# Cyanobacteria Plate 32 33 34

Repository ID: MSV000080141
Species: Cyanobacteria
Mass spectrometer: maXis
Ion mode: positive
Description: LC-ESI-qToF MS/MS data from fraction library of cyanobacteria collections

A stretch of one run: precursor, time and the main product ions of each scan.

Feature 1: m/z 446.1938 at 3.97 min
mz,intensity
444.182,100
168.047,31
169.054,17
446.187,12
152.054,11
153.058,7
248.073,6
166.066,6
241.089,6
184.044,6

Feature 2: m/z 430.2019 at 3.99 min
mz,intensity
428.189,100
168.048,94
430.204,88
152.054,51
169.057,44
153.060,36
246.092,25
208.080,22
184.041,21
238.090,19

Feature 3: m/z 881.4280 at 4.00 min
mz,intensity
444.181,100
428.185,35
168.047,32
462.192,22
478.189,19
440.210,17
445.185,17
430.201,15
424.217,15
390.210,15

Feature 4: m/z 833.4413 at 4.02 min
mz,intensity
428.187,100
429.192,28
408.219,25
390.207,22
430.199,20
168.049,19
833.443,18
414.208,18
444.181,18
208.077,14

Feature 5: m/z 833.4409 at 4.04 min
mz,intensity
428.186,100
408.219,39
168.048,31
429.188,30
444.182,30
390.209,27
833.442,27
414.207,27
430.201,23
392.222,20

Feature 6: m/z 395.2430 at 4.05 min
mz,intensity
376.229,100
375.218,84
357.209,54
393.228,37
377.231,31
343.192,28
358.213,27
374.214,24
178.068,24
395.239,22

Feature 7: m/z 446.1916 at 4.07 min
mz,intensity
444.182,100
168.049,52
169.053,24
219.100,15
153.061,14
277.143,14
208.079,13
198.056,10
105.072,10
194.062,9

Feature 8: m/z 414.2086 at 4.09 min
mz,intensity
414.207,100
168.049,36
169.054,31
153.060,24
166.068,23
152.052,21
280.135,14
328.118,13
390.213,11
119.084,10

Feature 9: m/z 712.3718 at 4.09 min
mz,intensity
168.048,100
152.052,14
712.370,14
169.055,14
208.078,14
180.047,8
710.356,7
239.094,7
238.088,6
156.047,6

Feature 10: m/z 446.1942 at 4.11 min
mz,intensity
444.181,100
168.048,50
190.029,16
169.055,14
446.189,13
219.099,13
208.078,12
238.088,12
166.066,11
444.247,10

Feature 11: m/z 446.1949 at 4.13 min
mz,intensity
444.183,100
168.048,50
219.098,30
153.061,23
166.066,22
169.055,21
208.078,18
184.048,17
152.051,14
446.193,14

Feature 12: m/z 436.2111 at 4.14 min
mz,intensity
168.049,100
184.043,58
166.032,27
138.037,16
161.096,14
210.059,13
222.059,11
264.070,11
152.053,11
169.054,9

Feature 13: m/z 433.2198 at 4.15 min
mz,intensity
168.048,100
182.063,36
153.061,36
152.053,35
252.068,27
169.055,26
276.105,25
208.079,20
184.043,18
312.125,18

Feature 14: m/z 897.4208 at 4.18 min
mz,intensity
460.176,100
168.048,52
461.180,26
274.052,22
897.417,21
444.179,20
330.076,17
442.167,16
275.059,15
462.187,14

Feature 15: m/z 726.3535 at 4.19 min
mz,intensity
168.048,100
169.053,17
182.064,14
180.046,13
153.059,12
152.055,11
220.080,11
310.113,10
156.049,10
726.348,9

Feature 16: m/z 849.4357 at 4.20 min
mz,intensity
428.187,100
429.189,27
444.182,24
168.049,21
430.196,19
408.217,14
460.178,12
849.438,12
152.052,12
406.204,11

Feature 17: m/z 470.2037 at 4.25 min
mz,intensity
470.204,100
179.077,54
340.104,21
178.068,20
168.048,20
152.052,13
164.053,12
153.061,11
374.214,7
440.192,7

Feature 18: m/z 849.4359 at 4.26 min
mz,intensity
428.187,100
429.193,26
168.047,16
460.176,14
444.181,14
430.198,11
414.205,9
426.174,8
849.438,7
424.214,7

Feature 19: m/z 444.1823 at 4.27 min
mz,intensity
444.181,100
221.115,93
168.048,58
218.024,48
206.027,40
152.053,24
178.067,24
169.053,23
246.055,22
166.066,20

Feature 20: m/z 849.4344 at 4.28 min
mz,intensity
428.187,100
429.191,39
444.180,23
168.047,19
414.207,17
460.178,16
849.438,13
424.212,12
390.212,12
408.219,12

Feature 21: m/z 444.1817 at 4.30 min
mz,intensity
168.048,100
444.182,64
169.052,47
153.059,45
221.115,41
152.053,26
206.024,24
170.043,19
217.122,18
238.089,18

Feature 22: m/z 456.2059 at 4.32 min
mz,intensity
168.048,100
456.207,28
169.051,12
152.053,7
208.078,5
182.065,5
238.090,4

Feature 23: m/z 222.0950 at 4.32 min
mz,intensity
222.093,100
97.011,26
152.053,25
220.077,19
163.045,18
164.050,18
178.068,16
166.070,14
99.025,14
133.098,14

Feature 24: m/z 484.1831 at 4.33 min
mz,intensity
484.183,100
152.052,41
168.048,34
208.078,34
246.096,33
354.151,27
372.160,22
452.158,22
404.186,19
264.106,16

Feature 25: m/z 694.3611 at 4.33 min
mz,intensity
168.048,100
238.090,38
169.055,29
152.052,22
694.358,20
264.107,18
208.079,16
153.063,15
220.078,14
440.210,13

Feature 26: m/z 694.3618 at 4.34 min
mz,intensity
168.048,100
238.090,28
169.054,24
152.054,16
208.080,14
440.211,13
220.079,12
424.218,11
694.362,11
182.063,10

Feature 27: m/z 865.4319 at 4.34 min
mz,intensity
442.167,100
444.181,92
428.187,50
168.048,35
443.167,32
446.193,26
152.052,21
445.180,20
865.431,19
166.067,18

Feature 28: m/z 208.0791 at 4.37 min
mz,intensity
208.079,100
166.066,16
152.051,15
151.043,12
134.095,11
193.056,10
154.066,10
178.040,9
160.022,8
153.060,8

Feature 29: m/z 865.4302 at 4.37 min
mz,intensity
442.167,100
444.181,71
428.187,25
443.168,25
168.049,21
445.185,16
865.429,15
221.115,13
446.194,12
424.218,11

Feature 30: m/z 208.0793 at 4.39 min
mz,intensity
208.079,100
178.030,12
150.039,11
152.052,10
160.020,10
166.065,9
137.025,8
166.029,7
182.061,7
180.082,7

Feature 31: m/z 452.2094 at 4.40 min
mz,intensity
168.047,100
152.054,44
169.054,30
208.079,30
178.068,23
220.081,23
238.090,22
182.062,18
166.032,17
184.042,16

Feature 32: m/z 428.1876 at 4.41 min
mz,intensity
428.186,100
168.049,34
426.230,27
153.061,25
166.068,20
426.170,18
169.054,16
208.076,16
152.053,13
392.216,13

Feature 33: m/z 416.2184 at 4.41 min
mz,intensity
402.175,100
161.096,92
184.043,66
168.048,54
414.209,47
153.060,45
166.068,40
296.132,37
370.148,35
169.055,34

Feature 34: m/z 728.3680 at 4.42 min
mz,intensity
168.049,100
169.052,31
728.367,16
220.078,10
238.091,10
198.055,10
456.209,10
199.060,9
710.353,8
153.056,8

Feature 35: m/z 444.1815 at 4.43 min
mz,intensity
442.164,100
168.048,53
276.068,40
444.179,33
152.053,22
153.060,22
358.144,19
218.023,16
221.117,15
169.053,15

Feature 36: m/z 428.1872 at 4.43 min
mz,intensity
428.186,100
168.048,40
166.070,32
426.226,23
392.216,18
390.209,17
180.084,17
138.037,16
153.061,15
426.172,14

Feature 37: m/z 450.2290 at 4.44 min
mz,intensity
168.048,100
153.061,27
152.052,26
390.211,25
208.078,22
169.054,20
194.063,15
220.079,15
182.062,13
184.041,13

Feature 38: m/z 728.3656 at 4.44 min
mz,intensity
168.048,100
169.052,16
152.053,14
180.048,14
184.042,13
728.367,12
238.087,12
323.119,11
272.095,11
726.362,10

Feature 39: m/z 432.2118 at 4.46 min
mz,intensity
168.047,100
153.060,37
169.055,34
152.054,22
194.061,20
238.089,19
328.120,18
166.068,18
344.254,14
220.079,14

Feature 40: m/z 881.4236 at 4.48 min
mz,intensity
460.176,100
168.047,78
444.179,62
881.428,33
169.055,27
445.182,26
220.081,23
879.419,23
442.164,22
424.211,22

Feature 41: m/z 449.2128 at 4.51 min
mz,intensity
168.048,100
152.053,25
169.055,24
208.080,19
153.060,17
180.049,16
238.090,14
390.210,12
194.062,11
344.119,10

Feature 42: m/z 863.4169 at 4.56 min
mz,intensity
442.167,100
444.179,79
443.168,36
445.185,18
168.047,17
863.411,10
446.189,9
424.212,9
220.077,8
192.110,8

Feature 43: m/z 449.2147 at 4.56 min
mz,intensity
168.048,100
152.052,25
169.054,21
390.208,20
238.088,19
153.061,16
208.079,16
226.090,12
184.041,12
166.070,11

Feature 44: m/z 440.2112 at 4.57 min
mz,intensity
168.048,100
152.053,41
220.079,28
169.054,27
238.091,19
153.059,16
440.212,16
208.078,13
236.072,12
166.068,12

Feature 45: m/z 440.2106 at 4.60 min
mz,intensity
168.047,100
220.079,34
169.053,34
238.090,30
152.053,30
153.059,27
178.067,15
440.210,14
208.079,14
182.061,14

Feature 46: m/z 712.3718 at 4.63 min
mz,intensity
168.047,100
169.054,25
238.091,22
712.371,16
198.059,15
154.070,12
442.170,10
692.352,10
180.049,10
236.074,10

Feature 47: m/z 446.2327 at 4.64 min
mz,intensity
446.234,100
168.047,99
169.056,25
344.115,18
153.060,18
166.070,16
444.172,14
276.063,13
161.098,12
152.051,12

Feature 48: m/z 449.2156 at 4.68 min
mz,intensity
168.048,100
208.079,22
169.054,20
153.060,14
180.049,13
390.211,12
238.090,11
152.052,10
194.064,10
344.116,9

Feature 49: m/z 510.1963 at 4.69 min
mz,intensity
510.196,100
398.235,30
168.049,13
399.234,13
358.236,10
258.151,10
294.119,10
400.242,9
234.092,9
117.073,8

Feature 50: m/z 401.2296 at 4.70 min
mz,intensity
152.053,100
166.068,83
386.180,66
372.163,61
354.153,54
248.075,42
168.049,35
302.122,29
280.139,27
250.126,26

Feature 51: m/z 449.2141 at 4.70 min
mz,intensity
168.048,100
169.055,30
208.080,22
152.052,16
390.212,15
153.061,14
344.120,12
238.090,11
166.069,11
226.088,11

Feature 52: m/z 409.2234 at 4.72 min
mz,intensity
178.068,100
390.209,83
222.095,81
182.064,70
166.069,56
179.075,53
152.053,40
248.111,39
409.225,36
168.048,35

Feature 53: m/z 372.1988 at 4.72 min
mz,intensity
372.202,100
168.049,97
342.185,97
291.193,92
358.218,80
152.054,79
97.011,73
131.086,63
153.021,63
164.051,63

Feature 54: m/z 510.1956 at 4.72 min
mz,intensity
510.195,100
398.232,28
399.232,14
169.057,14
234.092,13
166.069,11
358.240,10
219.101,9
168.048,9
238.089,9

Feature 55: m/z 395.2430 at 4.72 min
mz,intensity
376.230,100
393.228,43
375.219,36
166.068,27
395.243,23
377.233,23
358.218,21
392.224,13
280.136,12
152.053,12

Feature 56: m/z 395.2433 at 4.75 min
mz,intensity
376.231,100
393.226,48
358.218,44
375.217,40
377.234,28
359.220,25
166.070,20
395.243,18
280.137,16
392.225,14

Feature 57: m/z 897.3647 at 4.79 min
mz,intensity
460.178,100
461.181,38
237.109,22
218.024,21
168.049,20
277.141,16
206.026,16
462.182,11
166.069,10
169.055,9

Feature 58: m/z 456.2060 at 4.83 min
mz,intensity
168.048,100
169.052,19
208.078,18
152.052,10
220.079,10
153.059,10
153.023,9
237.108,8
182.064,8
166.070,6

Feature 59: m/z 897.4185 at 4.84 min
mz,intensity
460.177,100
461.179,25
168.048,24
218.025,23
169.055,19
237.111,17
376.229,11
462.177,11
206.026,11
238.092,9

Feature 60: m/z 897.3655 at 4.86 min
mz,intensity
460.178,100
218.026,18
461.180,18
237.110,17
168.048,13
277.143,12
206.025,11
462.182,8
166.067,6
207.033,5
